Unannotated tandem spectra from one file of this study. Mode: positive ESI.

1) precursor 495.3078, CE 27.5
peaks:
  104.8924: 0.024
  123.0799: 0.023
  207.0892: 0.024
  495.3062: 1.000

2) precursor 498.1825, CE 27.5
peaks:
  85.0284: 0.021
  136.0616: 1.000
  137.0667: 0.010
  268.1035: 0.124

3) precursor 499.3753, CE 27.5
peaks:
  59.0605: 0.015
  59.9018: 0.011
  78.0754: 0.012
  85.0284: 0.011
  89.0598: 0.015
  133.9857: 0.015
  324.8636: 0.015
  462.8356: 0.013
  499.3749: 1.000

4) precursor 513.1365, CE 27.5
peaks:
  56.9650: 0.019
  70.0650: 0.031
  72.0806: 0.017
  81.0699: 0.017
  84.0806: 0.019
  92.1022: 0.030
  105.0698: 0.021
  109.1089: 0.016
  137.0588: 0.016
  141.0023: 0.017
  226.8457: 0.017
  475.1691: 0.020
  492.0053: 0.020
  513.1360: 1.000

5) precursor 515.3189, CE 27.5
peaks:
  57.0698: 0.006
  81.0700: 0.009
  95.0853: 0.014
  119.0853: 0.010
  145.1010: 0.013
  147.1664: 0.007
  164.9898: 0.007
  172.9527: 0.010
  189.1640: 0.010
  190.9629: 0.011
  259.0786: 0.009
  394.2971: 0.007
  475.2107: 0.007
  515.3179: 1.000

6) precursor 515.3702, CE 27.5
peaks:
  57.0700: 0.017
  92.1086: 0.021
  121.0998: 0.023
  186.8686: 0.019
  209.9478: 0.019
  236.2955: 0.022
  391.2816: 0.025
  453.3683: 0.021
  515.3694: 1.000

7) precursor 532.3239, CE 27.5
peaks:
  52.9206: 0.021
  92.1089: 0.030
  142.9978: 0.022
  505.3195: 0.033
  532.3225: 1.000

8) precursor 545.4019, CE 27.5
peaks:
  50.9721: 0.010
  55.0546: 0.015
  56.0055: 0.012
  81.0698: 0.012
  263.8452: 0.012
  289.2524: 0.013
  310.8027: 0.014
  341.0616: 0.014
  361.3511: 0.014
  545.4014: 1.000

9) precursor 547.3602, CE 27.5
peaks:
  55.0545: 0.024
  60.9064: 0.023
  67.9026: 0.026
  74.8979: 0.040
  91.0535: 0.033
  92.1090: 0.055
  547.3565: 1.000

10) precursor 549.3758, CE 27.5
peaks:
  55.0544: 0.026
  57.0702: 0.013
  69.0698: 0.025
  72.0806: 0.021
  81.0695: 0.026
  83.0851: 0.021
  93.0691: 0.017
  97.1007: 0.017
  158.8265: 0.016
  191.8231: 0.015
  211.0943: 0.034
  339.2866: 0.015
  356.7989: 0.015
  549.3748: 1.000

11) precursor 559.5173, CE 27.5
peaks:
  88.0750: 0.011
  251.8900: 0.012
  256.2639: 0.013
  559.5164: 1.000

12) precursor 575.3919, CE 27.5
peaks:
  57.0701: 0.044
  67.0542: 0.046
  69.0696: 0.019
  81.0697: 0.034
  87.8760: 0.019
  95.0488: 0.019
  95.0850: 0.041
  189.0777: 0.021
  196.8421: 0.019
  263.1255: 0.044
  552.4305: 0.025
  575.3907: 1.000

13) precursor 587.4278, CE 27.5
peaks:
  68.0654: 0.026
  101.9148: 0.024
  210.9568: 0.025
  587.4245: 1.000

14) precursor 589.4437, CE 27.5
peaks:
  90.0105: 0.009
  365.0848: 0.010
  453.8635: 0.010
  589.4424: 1.000

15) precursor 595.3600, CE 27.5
peaks:
  64.9099: 0.041
  74.0401: 0.045
  129.9038: 0.054
  326.1015: 0.062
  351.3326: 0.057
  595.3588: 1.000

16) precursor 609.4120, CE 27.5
peaks:
  331.1890: 0.012
  609.4114: 1.000

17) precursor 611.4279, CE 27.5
peaks:
  92.1093: 0.059
  234.1723: 0.019
  526.4072: 0.024
  611.4268: 1.000

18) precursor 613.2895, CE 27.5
peaks:
  56.9650: 0.533
  98.9752: 0.768
  116.9857: 0.820
  131.0012: 0.484
  134.9962: 0.697
  149.0119: 1.000
  158.9964: 0.281
  161.0122: 0.220
  167.0227: 0.225
  177.0070: 0.737
  293.0533: 0.484
  317.1781: 0.952
  335.1883: 0.824
  553.2676: 0.893

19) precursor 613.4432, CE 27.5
peaks:
  89.0596: 0.023
  172.8407: 0.009
  329.2231: 0.011
  390.8087: 0.010
  544.3773: 0.011
  613.4423: 1.000

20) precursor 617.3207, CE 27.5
peaks:
  56.9650: 0.538
  98.9752: 0.666
  116.9856: 0.730
  131.0014: 0.372
  134.9963: 0.640
  149.0120: 0.719
  158.9961: 0.238
  161.0119: 0.199
  167.0226: 0.235
  177.0067: 0.710
  293.0538: 0.306
  339.2199: 1.000
  357.2313: 0.215
  557.2989: 0.622

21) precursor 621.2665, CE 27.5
peaks:
  70.0651: 0.046
  79.0541: 0.019
  84.0806: 0.049
  86.0960: 0.027
  104.1067: 0.052
  165.0905: 0.031
  220.2597: 0.024
  293.2549: 0.023
  354.9352: 0.023
  426.1637: 0.029
  621.2655: 1.000

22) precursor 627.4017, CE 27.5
peaks:
  61.9464: 0.020
  69.0698: 0.023
  91.0572: 0.058
  93.9707: 0.022
  95.0853: 0.026
  225.0416: 0.028
  240.8092: 0.025
  342.3980: 0.024
  417.4996: 0.031
  627.4033: 1.000

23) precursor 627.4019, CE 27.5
peaks:
  55.0544: 0.027
  57.0701: 0.026
  60.9278: 0.029
  83.9576: 0.026
  91.0574: 0.041
  92.1019: 0.054
  95.0854: 0.036
  116.1406: 0.025
  128.0594: 0.044
  196.1913: 0.030
  246.8198: 0.029
  538.0465: 0.042
  627.3999: 1.000

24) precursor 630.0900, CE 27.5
peaks:
  56.9649: 0.028
  65.0385: 0.074
  139.0387: 0.041
  149.0232: 1.000
  149.0583: 0.034
  181.0480: 0.030
  193.0490: 0.534
  259.0117: 0.096
  274.2715: 0.024
  356.2617: 0.029
  361.0314: 0.024
  397.0184: 0.027
  589.0637: 0.091
  607.0751: 0.372

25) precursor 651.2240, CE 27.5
peaks:
  56.9650: 0.371
  146.0598: 0.093
  174.0220: 0.099
  192.0328: 0.611
  206.0484: 0.155
  210.0435: 0.221
  215.0486: 0.182
  217.0642: 0.188
  233.0592: 0.262
  235.0749: 0.303
  261.0540: 1.000
  279.0646: 0.976
  430.1067: 0.095
  447.1330: 0.968

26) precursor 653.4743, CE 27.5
peaks:
  55.0545: 0.015
  57.0334: 0.014
  67.0542: 0.032
  81.0699: 0.031
  95.0855: 0.018
  109.1014: 0.017
  155.9645: 0.018
  653.4730: 1.000

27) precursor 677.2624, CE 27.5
peaks:
  136.0616: 1.000
  137.0664: 0.014
  268.1035: 0.146

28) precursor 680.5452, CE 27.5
peaks:
  55.0545: 0.800
  57.0700: 0.654
  67.0542: 0.743
  79.0543: 0.690
  81.0697: 0.764
  93.0698: 0.627
  95.0857: 0.692
  281.9767: 0.568
  327.0778: 0.837
  383.1392: 0.808
  439.2019: 0.648
  531.4048: 1.000
  591.7369: 0.598
  607.3840: 0.588

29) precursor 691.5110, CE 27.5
peaks:
  55.0545: 0.026
  67.0542: 0.026
  81.0699: 0.034
  92.1088: 0.082
  106.8568: 0.029
  216.8993: 0.025
  343.0168: 0.026
  353.2273: 0.064
  691.5100: 1.000

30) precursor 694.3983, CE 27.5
peaks:
  57.0700: 0.011
  74.0599: 0.031
  74.0963: 1.000
  621.3122: 0.019

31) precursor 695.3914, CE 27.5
peaks:
  54.9663: 0.017
  67.0543: 0.043
  70.8889: 0.018
  79.0540: 0.030
  81.0695: 0.032
  93.0701: 0.027
  95.0854: 0.041
  119.0853: 0.045
  446.0504: 0.022
  500.0508: 0.022
  517.6064: 0.022
  519.1721: 0.022
  597.4860: 0.025
  695.3912: 1.000

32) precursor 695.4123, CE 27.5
peaks:
  52.0396: 0.014
  55.0545: 0.015
  70.9636: 0.016
  79.0540: 0.018
  81.0698: 0.017
  95.0856: 0.016
  219.1759: 0.022
  683.9995: 0.020
  695.4108: 1.000

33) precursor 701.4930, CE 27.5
peaks:
  683.4771: 0.008
  701.4924: 1.000

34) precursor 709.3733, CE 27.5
peaks:
  56.9650: 0.108
  98.9751: 0.375
  116.9857: 0.571
  134.9962: 0.619
  137.0595: 0.462
  153.0068: 0.174
  226.1109: 0.163
  235.0271: 0.276
  244.1214: 0.180
  253.0378: 1.000
  271.0485: 0.089
  276.0536: 0.053
  344.1522: 0.051
  404.1736: 0.881

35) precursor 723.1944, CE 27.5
peaks:
  381.0783: 1.000
  382.0815: 0.045

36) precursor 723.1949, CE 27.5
peaks:
  381.0784: 1.000
  382.0813: 0.026

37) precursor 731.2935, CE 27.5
peaks:
  92.1040: 0.010
  377.1409: 1.000
  378.1443: 0.034

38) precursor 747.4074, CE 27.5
peaks:
  303.1194: 0.017
  333.2051: 0.014
  351.2014: 0.010
  437.1928: 1.000
  438.1956: 0.055

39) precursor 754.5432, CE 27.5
peaks:
  218.0426: 0.012
  500.3186: 0.046
  538.2947: 0.012
  746.9357: 0.016
  754.5422: 1.000

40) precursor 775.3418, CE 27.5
peaks:
  56.9649: 0.481
  98.9750: 0.722
  116.9856: 0.735
  131.0012: 0.416
  134.9962: 0.505
  146.9962: 0.439
  149.0119: 1.000
  177.0066: 0.775
  189.0066: 0.747
  279.0378: 0.587
  293.0534: 0.611
  321.0482: 0.724
  455.1058: 0.600
  715.3195: 0.721

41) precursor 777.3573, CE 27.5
peaks:
  98.9751: 0.627
  116.9857: 0.737
  134.9962: 0.540
  146.9962: 0.526
  149.0120: 0.901
  170.9960: 0.427
  177.0066: 0.853
  189.0067: 0.885
  279.0382: 0.536
  293.0538: 0.568
  321.0488: 0.701
  337.2042: 0.454
  455.1068: 0.543
  717.3353: 1.000

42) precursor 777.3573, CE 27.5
peaks:
  98.9751: 0.744
  116.9857: 0.856
  131.0013: 0.500
  134.9962: 0.544
  146.9962: 0.521
  149.0120: 1.000
  177.0067: 0.764
  189.0067: 0.919
  279.0384: 0.475
  293.0538: 0.561
  321.0487: 0.846
  337.2043: 0.454
  455.1066: 0.589
  717.3356: 0.833

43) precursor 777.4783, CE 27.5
peaks:
  265.1215: 0.087
  283.1322: 0.337
  284.1147: 0.077
  301.1427: 0.130
  309.1115: 0.166
  327.1224: 0.061
  381.2530: 0.126
  407.2320: 0.088
  425.2424: 0.112
  491.2898: 0.163
  517.2692: 0.096
  633.3995: 0.193
  717.4573: 1.000
  718.4604: 0.100

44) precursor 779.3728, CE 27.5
peaks:
  56.9650: 0.456
  98.9750: 0.686
  116.9855: 0.753
  131.0013: 0.431
  134.9963: 0.634
  146.9962: 0.519
  149.0119: 1.000
  177.0067: 0.881
  189.0065: 0.914
  293.0532: 0.507
  321.0483: 0.894
  339.2203: 0.434
  455.1065: 0.442
  719.3505: 0.918

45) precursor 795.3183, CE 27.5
peaks:
  74.0235: 0.034
  130.0647: 0.015
  131.0490: 0.013
  144.0807: 1.000
  145.0843: 0.035
  171.0913: 0.020
  217.0970: 0.278
  218.1002: 0.013

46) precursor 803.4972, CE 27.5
peaks:
  56.9650: 0.294
  116.9852: 0.019
  128.9855: 0.038
  146.9962: 0.084
  165.0070: 0.039
  189.0430: 0.041
  245.1065: 0.036
  317.1782: 1.000
  318.1813: 0.063
  335.1887: 0.718
  336.1929: 0.037
  358.2054: 0.085
  391.2147: 0.309
  451.2335: 0.115

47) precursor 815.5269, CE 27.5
peaks:
  61.0285: 0.048
  67.0543: 0.037
  69.0334: 0.032
  69.0698: 0.031
  73.0282: 0.038
  81.0699: 0.083
  85.0283: 0.036
  92.1089: 0.048
  93.0698: 0.034
  95.0853: 0.078
  97.0283: 0.048
  521.3108: 0.035
  535.2889: 0.039
  815.5269: 1.000

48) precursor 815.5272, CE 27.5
peaks:
  61.0285: 0.046
  67.0544: 0.041
  69.0336: 0.029
  69.0699: 0.043
  73.0283: 0.041
  81.0701: 0.033
  83.0855: 0.031
  85.0282: 0.032
  95.0854: 0.039
  97.1011: 0.027
  315.1941: 0.030
  523.3251: 0.072
  533.2693: 0.034
  815.5267: 1.000

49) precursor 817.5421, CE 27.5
peaks:
  57.0336: 0.025
  61.0285: 0.044
  69.0335: 0.032
  79.0543: 0.039
  81.0696: 0.023
  85.0283: 0.040
  91.0390: 0.035
  93.0695: 0.040
  95.0854: 0.035
  97.0285: 0.039
  243.0845: 0.027
  523.3232: 0.042
  535.2847: 0.031
  817.5418: 1.000

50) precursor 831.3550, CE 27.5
peaks:
  70.0652: 0.026
  86.0961: 0.016
  189.0518: 0.450
  202.0604: 0.030
  203.0676: 0.031
  205.0475: 0.056
  216.0756: 0.135
  217.0833: 0.024
  413.1569: 0.023
  426.1650: 0.061
  427.1765: 0.019
  439.1707: 0.170
  812.2986: 0.017
  831.3542: 1.000

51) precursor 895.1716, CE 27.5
peaks:
  186.9304: 0.022
  209.9563: 0.068
  210.9402: 1.000
  228.9416: 0.027
  381.0786: 0.131
  553.0497: 0.012

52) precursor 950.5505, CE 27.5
peaks:
  70.0650: 0.011
  71.0728: 0.035
  86.0962: 0.399
  98.9840: 0.029
  104.1068: 0.038
  124.9996: 0.287
  184.0730: 1.000
  500.3096: 0.012
  518.3229: 0.162

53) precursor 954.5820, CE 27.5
peaks:
  71.0728: 0.030
  86.0962: 0.370
  98.9839: 0.029
  104.1067: 0.031
  124.9995: 0.275
  184.0729: 1.000
  185.0765: 0.010
  502.3286: 0.012
  520.3384: 0.150

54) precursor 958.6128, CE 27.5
peaks:
  71.0728: 0.033
  86.0962: 0.360
  98.9838: 0.027
  104.1068: 0.035
  124.9996: 0.263
  184.0730: 1.000
  185.0767: 0.014
  504.3456: 0.017
  522.3546: 0.164
  523.3561: 0.011

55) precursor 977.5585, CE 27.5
peaks:
  69.0699: 0.022
  81.0699: 0.020
  141.8165: 0.014
  145.1015: 0.014
  618.5179: 0.027
  977.5568: 1.000

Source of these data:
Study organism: Manihot esculenta
Instrument: Q Exactive
Title: Reference metabolome of Manihot esculenta, several tissues, redundant spectra removed
